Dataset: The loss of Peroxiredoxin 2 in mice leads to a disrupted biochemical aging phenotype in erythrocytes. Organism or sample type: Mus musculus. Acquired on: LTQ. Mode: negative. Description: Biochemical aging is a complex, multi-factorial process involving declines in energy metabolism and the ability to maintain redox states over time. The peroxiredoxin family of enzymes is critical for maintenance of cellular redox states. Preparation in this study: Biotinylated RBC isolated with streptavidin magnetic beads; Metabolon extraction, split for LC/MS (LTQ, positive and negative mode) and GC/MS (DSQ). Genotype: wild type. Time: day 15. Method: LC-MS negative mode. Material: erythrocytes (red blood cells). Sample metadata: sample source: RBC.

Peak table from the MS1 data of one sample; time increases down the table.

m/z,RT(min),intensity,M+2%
300.8,2.42,1.2e3,-
476.8,2.42,1.0e3,-
250.3,2.43,1.6e3,-
312.7,2.43,1.1e3,-
476.1,2.44,1.3e3,-
206.1,2.44,4.4e3,-
267.1,2.44,1.5e3,-
210.2,2.44,1.3e3,-
285.2,2.44,1.1e3,-
275.0,2.44,1.0e3,-
238.1,2.45,3.8e3,-
316.8,2.45,1.5e3,-
218.4,2.45,1.0e3,-
279.2,2.47,1.4e3,-
417.3,2.48,2.2e3,-
558.9,2.48,1.3e3,-
222.3,2.49,1.2e3,-
216.5,2.49,1.0e3,-
126.2,2.50,1.0e4,-
328.7,2.50,1.8e3,-
272.1,2.50,1.5e3,-
266.6,2.50,1.3e3,-
316.4,2.50,1.2e3,-
358.9,2.50,9.7e2,-
282.6,2.51,9.4e2,-
306.1,2.51,9.9e2,-
427.3,2.54,2.2e3,28
266.9,2.54,1.3e3,-
432.7,2.54,1.2e3,-
356.5,2.54,1.1e3,-
148.1,2.54,3.4e3,-
160.2,2.55,1.3e3,-
258.8,2.56,1.2e3,-
364.5,2.56,1.0e3,-
362.2,2.57,1.5e3,-
226.3,2.58,1.1e3,-
266.4,2.59,1.0e3,-
558.0,2.60,9.7e2,-
357.1,2.61,1.7e3,17
244.4,2.61,1.5e3,-
